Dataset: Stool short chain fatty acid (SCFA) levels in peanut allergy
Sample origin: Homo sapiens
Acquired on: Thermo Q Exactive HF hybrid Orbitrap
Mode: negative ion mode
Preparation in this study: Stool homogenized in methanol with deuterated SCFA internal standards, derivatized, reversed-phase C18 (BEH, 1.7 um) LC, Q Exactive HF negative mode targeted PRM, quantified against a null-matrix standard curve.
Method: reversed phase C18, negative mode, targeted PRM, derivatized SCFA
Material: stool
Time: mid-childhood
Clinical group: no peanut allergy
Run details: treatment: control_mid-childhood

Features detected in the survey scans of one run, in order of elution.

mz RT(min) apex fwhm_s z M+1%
226.997 4.02 5.3e4 1 - -
239.123 4.02 4.1e4 2 - -
245.161 4.02 3.8e4 3 - -
182.988 4.02 3.0e4 1 - -
165.019 4.02 2.9e4 3 - -
229.025 4.02 2.7e4 2 - -
189.030 4.02 2.6e4 4 - -
228.994 4.02 2.1e4 3 - -
188.949 4.02 6.1e4 2 - -
211.047 4.02 3.4e4 16 - -
179.034 4.02 2.8e4 4 - -
179.071 4.02 2.5e4 4 - -
191.017 4.02 1.9e4 5 - -
163.003 4.02 1.9e4 2 - -
165.066 4.02 1.7e4 5 - -
176.082 4.02 1.2e4 5 - -
312.855 4.03 1.9e4 9 - -
154.995 4.03 1.9e4 27 - -
264.118 4.03 1.7e4 4 - -
176.951 4.05 1.0e4 6 - -
168.905 4.06 1.1e4 3 - -
222.886 4.06 1.0e4 2 - -
229.939 4.06 1.0e4 2 - -
159.067 4.07 2.6e4 3 - -
205.938 4.07 1.8e4 13 - -
194.045 4.07 1.3e4 6 - -
343.894 4.07 1.3e4 13 - -
156.987 4.07 1.2e4 5 - -
172.941 4.08 1.2e4 15 - -
188.907 4.08 1.0e4 4 - -
339.168 4.08 1.6e4 6 - -
222.903 4.08 1.1e4 10 - -
456.862 4.09 1.5e4 10 - -
218.934 4.09 1.2e4 2 - -
306.846 4.09 1.1e4 6 - -
157.051 4.09 2.8e4 5 - -
151.013 4.10 1.2e4 6 - -
184.036 4.10 1.2e4 3 - -
170.943 4.11 2.7e4 5 - -
189.923 4.11 1.3e4 15 - -
267.909 4.11 1.2e4 19 - -
453.787 4.11 1.1e4 5 - -
194.905 4.11 1.1e4 5 - -
198.880 4.11 1.1e4 11 - -
190.975 4.12 3.3e4 4 - -
280.825 4.12 1.4e4 9 - -
156.924 4.12 1.3e4 10 - -
184.897 4.12 1.1e4 5 - -
202.038 4.12 1.1e4 2 - -
226.083 4.12 1.0e4 7 - -
174.997 4.12 9.9e3 2 - -
157.051 4.12 3.4e4 1 - -
163.941 4.12 2.1e4 19 - -
406.847 4.12 1.7e4 9 - -
291.884 4.12 1.5e4 21 - -
241.058 4.12 1.1e4 4 - -
232.879 4.12 1.1e4 7 - -
287.906 4.12 1.0e4 5 - -
244.013 4.13 4.3e4 7 - -
174.078 4.13 1.0e4 4 - -
159.030 4.13 1.1e4 2 - -
157.051 4.14 2.5e4 2 - -
265.890 4.14 2.2e4 20 - -
184.895 4.14 1.5e4 13 - -
163.039 4.14 1.2e4 3 - -
177.041 4.15 1.9e4 8 - -
225.916 4.15 1.3e4 11 - -
174.914 4.15 1.1e4 17 - -
193.926 4.15 1.0e4 2 - -
154.898 4.15 2.0e4 13 - -
159.859 4.15 1.7e4 13 - -
324.859 4.15 1.4e4 6 - -
222.052 4.15 1.1e4 2 - -
188.887 4.15 1.1e4 4 - -
170.943 4.16 2.5e4 3 - -
218.934 4.16 1.1e4 4 - -
237.099 4.16 1.1e4 3 - -
160.843 4.16 2.7e4 6 - -
187.072 4.16 1.3e4 4 - -
181.937 4.16 1.1e4 4 - -
161.925 4.16 1.0e4 3 - -
229.874 4.17 1.6e4 18 - -
228.963 4.17 1.4e4 38 - -
342.877 4.17 1.1e4 4 - -
229.939 4.17 1.1e4 3 - -
290.854 4.17 5.3e4 15 - -
187.873 4.17 4.7e4 16 - -
309.857 4.17 2.0e4 19 - -
213.887 4.17 1.8e4 21 - -
216.853 4.17 1.5e4 19 - -
252.916 4.17 1.4e4 15 - -
244.851 4.17 1.4e4 22 - -
154.014 4.18 1.2e4 7 - -
152.978 4.18 1.1e4 12 - -
305.101 4.18 1.3e4 2 - -
317.101 4.18 1.1e4 6 - -
261.851 4.19 2.7e4 22 - -
361.873 4.19 1.1e4 13 - -
358.842 4.20 1.9e4 12 - -
231.854 4.20 1.7e4 28 - -
204.935 4.20 1.2e4 12 - -
161.893 4.20 1.0e4 9 - -
227.793 4.20 2.4e4 31 - -
263.889 4.20 2.4e4 17 - -
213.873 4.20 1.2e4 8 - -
322.887 4.21 2.1e4 24 - -
261.892 4.22 3.5e4 13 - -
199.007 4.22 1.1e4 7 - -
335.891 4.22 1.0e4 3 - -
208.934 4.23 3.8e4 23 - -
156.915 4.23 2.6e4 56 - -
180.912 4.23 1.5e4 87 - -
163.846 4.23 1.4e4 11 - -
309.880 4.23 1.1e4 4 - -
203.844 4.23 3.3e4 21 - -
181.937 4.23 1.4e4 11 - -
252.903 4.23 1.4e4 9 - -
204.935 4.23 1.4e4 21 - -
359.871 4.23 1.1e4 3 - -
170.943 4.24 3.0e4 5 - -
177.844 4.24 2.9e4 24 - -
211.830 4.24 2.0e4 27 - -
257.914 4.24 1.9e4 22 - -
194.936 4.24 1.5e4 26 - -
246.848 4.24 1.3e4 24 - -
179.841 4.24 3.1e4 22 - -
247.924 4.24 2.7e4 18 - -
240.063 4.24 2.5e4 8 - -
161.849 4.24 1.4e4 22 - -
291.865 4.24 1.4e4 13 - -
349.938 4.24 1.3e4 21 - -
196.811 4.24 1.3e4 16 - -
222.906 4.24 1.2e4 13 - -
283.069 4.24 1.1e4 7 - -
280.069 4.24 1.0e4 5 - -
307.891 4.24 1.0e4 9 - -
265.058 4.24 1.0e4 2 - -
265.911 4.24 2.5e4 50 - -
251.864 4.24 2.1e4 17 - -
273.919 4.24 1.5e4 19 - -
165.066 4.24 1.2e4 4 - -
291.085 4.24 1.1e4 7 - -
253.955 4.25 1.7e4 19 - -
194.045 4.25 1.0e4 6 - -
257.864 4.25 1.4e4 14 - -
200.880 4.25 1.3e4 13 - -
225.099 4.25 1.2e4 3 - -
207.051 4.26 2.2e4 2 - -
224.079 4.26 1.2e4 2 - -
276.110 4.27 1.2e4 2 - -
331.933 4.27 1.6e4 25 - -
208.837 4.27 1.4e4 19 - -
365.815 4.27 1.1e4 4 - -
201.932 4.27 1.1e4 5 - -
232.922 4.27 1.1e4 3 - -
253.861 4.28 2.2e4 18 - -
190.975 4.28 1.8e4 14 - -
164.934 4.28 1.4e4 27 - -
330.899 4.28 1.0e4 4 - -
170.943 4.29 2.7e4 5 - -
324.859 4.29 1.2e4 4 - -
214.047 4.29 2.0e4 42 - -
246.942 4.29 1.4e4 24 - -
343.906 4.29 1.4e4 4 - -
207.052 4.29 1.9e4 3 - -
378.919 4.29 1.2e4 14 - -
168.835 4.29 1.2e4 3 - -
229.916 4.30 1.0e4 6 - -
280.069 4.31 1.3e4 1 - -
227.967 4.31 1.2e4 22 - -
211.039 4.31 1.1e4 1 - -
156.924 4.31 1.1e4 4 - -
174.997 4.31 1.0e4 4 - -
259.816 4.31 4.4e4 33 - -
194.927 4.31 4.0e4 36 - -
198.885 4.31 2.4e4 26 - -
221.842 4.31 1.2e4 4 - -
216.889 4.32 1.4e4 25 - -
287.906 4.32 1.1e4 5 - -
171.831 4.33 1.5e4 7 - -
193.815 4.33 3.6e4 23 - -
216.919 4.33 1.8e4 67 - -
236.878 4.33 1.8e4 27 - -
151.025 4.33 1.4e4 6 - -
317.100 4.33 1.2e4 7 - -
175.027 4.34 1.1e4 6 - -
176.951 4.34 1.0e4 2 - -
209.926 4.34 1.0e4 3 - -
243.947 4.34 1.3e4 7 - -
242.068 4.34 1.1e4 2 - -
153.049 4.34 1.1e4 4 - -
174.914 4.34 1.1e4 4 - -
256.084 4.34 1.0e4 2 - -
312.095 4.34 1.0e4 3 - -
161.056 4.34 1.2e4 16 - -
199.007 4.34 1.1e4 5 - -
174.041 4.34 1.1e4 1 - -
358.842 4.34 1.0e4 2 - -
363.876 4.35 1.3e4 4 - -
273.877 4.35 1.1e4 2 - -
216.909 4.36 2.9e4 57 - -
170.832 4.36 1.5e4 29 - -
222.052 4.36 1.3e4 9 - -
169.051 4.36 1.3e4 2 - -
218.104 4.36 1.1e4 3 - -
205.938 4.36 1.1e4 2 - -
222.088 4.36 1.1e4 3 - -
215.068 4.37 1.2e4 3 - -
182.921 4.38 2.8e4 5 - -
229.874 4.39 1.0e4 3 - -
250.058 4.39 1.1e4 4 - -
167.065 4.39 1.0e4 5 - -
319.116 4.40 1.7e4 39 - -
180.052 4.40 1.4e4 2 - -
163.027 4.40 1.2e4 6 - -
183.067 4.40 1.0e4 6 - -
165.019 4.40 1.1e4 5 - -
171.957 4.40 1.1e4 4 - -
333.096 4.40 1.0e4 2 - -
175.026 4.40 1.0e4 6 - -
181.036 4.40 1.0e4 4 - -
201.802 4.41 5.9e4 29 - -
213.078 4.41 1.1e4 3 - -
164.895 4.41 1.1e4 3 - -
253.955 4.41 1.0e4 4 - -
268.105 4.41 1.3e4 6 - -
283.095 4.41 1.0e4 2 - -
166.942 4.42 1.6e4 90 - -
255.867 4.42 1.3e4 18 - -
256.069 4.42 1.0e4 3 - -
163.026 4.42 1.1e4 7 - -
169.072 4.43 1.3e4 3 - -
180.060 4.43 1.0e4 3 - -
175.027 4.43 1.4e4 5 - -
179.093 4.44 1.2e4 3 - -
307.116 4.44 1.1e4 2 - -
257.914 4.44 1.0e4 3 - -
378.919 4.44 1.2e4 2 - -
168.029 4.44 1.2e4 4 - -
199.039 4.44 1.1e4 2 - -
312.095 4.45 1.2e4 1 - -
185.067 4.45 1.1e4 2 - -
196.921 4.45 1.3e4 4 - -
252.903 4.45 1.2e4 10 - -
227.967 4.45 1.1e4 5 - -
298.106 4.45 1.1e4 2 - -
240.063 4.45 1.1e4 6 - -
167.065 4.45 1.0e4 4 - -
257.864 4.46 1.1e4 4 - -
174.997 4.46 1.0e4 3 - -
267.074 4.46 2.3e4 51 - -
210.940 4.46 2.2e4 71 - -
216.052 4.46 1.4e4 6 - -
304.105 4.46 1.3e4 3 - -
153.868 4.46 1.2e4 12 - -
202.062 4.46 1.1e4 2 - -
165.906 4.46 1.0e4 3 - -
169.833 4.47 3.8e4 21 - -
195.002 4.47 1.6e4 57 - -
171.831 4.47 1.3e4 10 - -
158.081 4.47 1.3e4 3 - -
153.932 4.47 9.9e3 4 - -
281.089 4.47 1.8e4 48 - -
209.018 4.47 1.6e4 13 - -
188.094 4.47 1.1e4 4 - -
238.083 4.47 1.0e4 2 - -
182.921 4.48 2.2e4 2 - -
200.023 4.48 1.4e4 8 - -
294.085 4.48 2.2e4 47 - -
253.058 4.48 2.0e4 48 - -
161.035 4.48 1.4e4 12 - -
316.116 4.48 1.3e4 7 - -
163.026 4.48 1.2e4 4 - -
173.023 4.48 1.2e4 3 - -
226.058 4.48 1.1e4 2 - -
194.045 4.49 1.2e4 10 - -
181.937 4.49 1.1e4 4 - -
283.095 4.49 1.2e4 4 - -
190.881 4.49 1.2e4 2 - -
300.902 4.50 1.5e4 35 - -
188.067 4.50 1.4e4 13 - -
331.116 4.50 1.2e4 4 - -
163.027 4.50 1.2e4 2 - -
182.921 4.51 2.0e4 2 - -
215.042 4.51 1.5e4 12 - -
175.027 4.51 1.5e4 3 - -
250.058 4.51 1.4e4 4 - -
333.096 4.51 1.1e4 4 - -
265.058 4.51 1.3e4 2 - -
216.889 4.51 1.2e4 5 - -
242.890 4.51 1.1e4 2 - -
190.975 4.51 1.1e4 1 - -
199.007 4.51 1.1e4 3 - -
169.025 4.52 2.3e4 39 - -
222.906 4.52 1.1e4 3 - -
186.043 4.52 1.6e4 3 - -
335.111 4.52 1.2e4 3 - -
161.011 4.52 6.2e4 37 - -
226.047 4.52 2.0e4 46 - -
246.942 4.52 1.2e4 7 - -
256.069 4.52 1.2e4 3 - -
168.029 4.52 1.2e4 2 - -
180.052 4.52 1.1e4 2 - -
203.034 4.52 1.0e4 2 - -
270.085 4.53 1.1e4 2 - -
238.058 4.54 1.8e4 42 - -
157.061 4.55 3.6e4 63 - -
190.038 4.55 2.8e4 46 - -
155.057 4.55 2.8e4 52 - -
222.052 4.55 1.5e4 23 - -
215.094 4.55 1.4e4 6 - -
332.112 4.55 1.2e4 4 - -
179.065 4.55 1.2e4 2 - -
304.105 4.55 1.1e4 5 - -
171.077 4.55 1.1e4 5 - -
249.074 4.55 1.1e4 4 - -
190.881 4.55 1.0e4 2 - -
184.036 4.55 3.0e4 26 - -
204.077 4.55 1.6e4 15 - -
175.027 4.55 1.6e4 13 - -
185.949 4.55 1.4e4 5 - -
186.067 4.55 1.2e4 2 - -
344.111 4.55 1.1e4 3 - -
233.104 4.55 1.1e4 2 - -
286.106 4.55 1.1e4 4 - -
252.110 4.56 1.3e4 2 - -
328.117 4.56 1.0e4 5 - -
166.014 4.56 1.0e4 4 - -
222.088 4.56 1.6e4 10 - -
223.047 4.57 1.6e4 43 - -
172.072 4.57 1.3e4 11 - -
378.919 4.57 1.3e4 6 - -
156.077 4.57 1.1e4 4 - -
189.041 4.57 3.7e4 43 - -
186.051 4.57 2.8e4 42 - -
276.074 4.57 2.2e4 44 - -
285.111 4.57 1.8e4 52 - -
205.937 4.57 1.4e4 8 - -
248.115 4.57 1.2e4 5 - -
186.043 4.57 1.2e4 2 - -
173.056 4.58 4.0e4 55 - -
241.058 4.58 2.3e4 39 - -
221.104 4.58 1.6e4 46 - -
151.025 4.58 1.6e4 14 - -
306.085 4.58 1.6e4 44 - -
299.090 4.58 1.5e4 6 - -
333.096 4.58 1.3e4 3 - -
261.892 4.58 1.2e4 2 - -
215.079 4.58 1.1e4 2 - -
212.067 4.58 4.2e4 48 - -
165.066 4.58 1.8e4 42 - -
236.878 4.58 1.4e4 4 - -
187.039 4.58 1.4e4 8 - -
335.111 4.58 1.0e4 1 - -
187.072 4.59 1.6e4 61 - -
220.072 4.59 1.6e4 26 - -
199.047 4.59 1.6e4 59 - -
156.056 4.59 1.6e4 19 - -
217.050 4.59 1.3e4 7 - -
291.121 4.59 1.2e4 6 - -
283.068 4.59 1.1e4 5 - -
282.111 4.59 1.2e4 3 - -
186.025 4.59 1.1e4 2 - -
165.030 4.60 2.3e4 49 - -
174.030 4.60 2.0e4 33 - -
204.052 4.60 1.9e4 21 - -
216.062 4.60 1.7e4 36 - -
270.085 4.60 1.2e4 2 - -
152.001 4.60 1.2e4 9 - -
265.058 4.60 1.2e4 3 - -
158.056 4.60 2.0e4 19 - -
163.025 4.60 1.5e4 4 - -
246.942 4.60 1.3e4 2 - -
208.072 4.61 4.9e4 53 - -
182.921 4.61 2.6e4 9 - -
301.106 4.61 2.5e4 24 - -
314.101 4.61 1.4e4 6 - -
155.009 4.61 1.4e4 24 - -
284.100 4.61 1.4e4 5 - -
267.110 4.61 1.1e4 1 - -
223.899 4.61 1.1e4 2 - -
227.967 4.61 1.1e4 7 - -
165.041 4.61 6.3e4 57 - -
203.057 4.61 6.1e4 44 - -
162.030 4.61 5.9e4 45 - -
171.067 4.61 5.8e4 93 - -
214.073 4.61 5.8e4 75 - -
217.073 4.61 5.8e4 55 - -
177.041 4.61 5.6e4 50 - -
197.068 4.61 5.4e4 46 - -
181.072 4.61 5.3e4 51 - -
172.028 4.61 5.3e4 55 - -
237.063 4.61 5.0e4 46 - -
207.052 4.61 4.9e4 31 - -
233.068 4.61 4.8e4 38 - -
169.061 4.61 4.6e4 42 - -
167.045 4.61 4.5e4 42 - -
219.088 4.61 4.2e4 53 - -
251.079 4.61 4.1e4 45 - -
185.056 4.61 3.9e4 20 - -
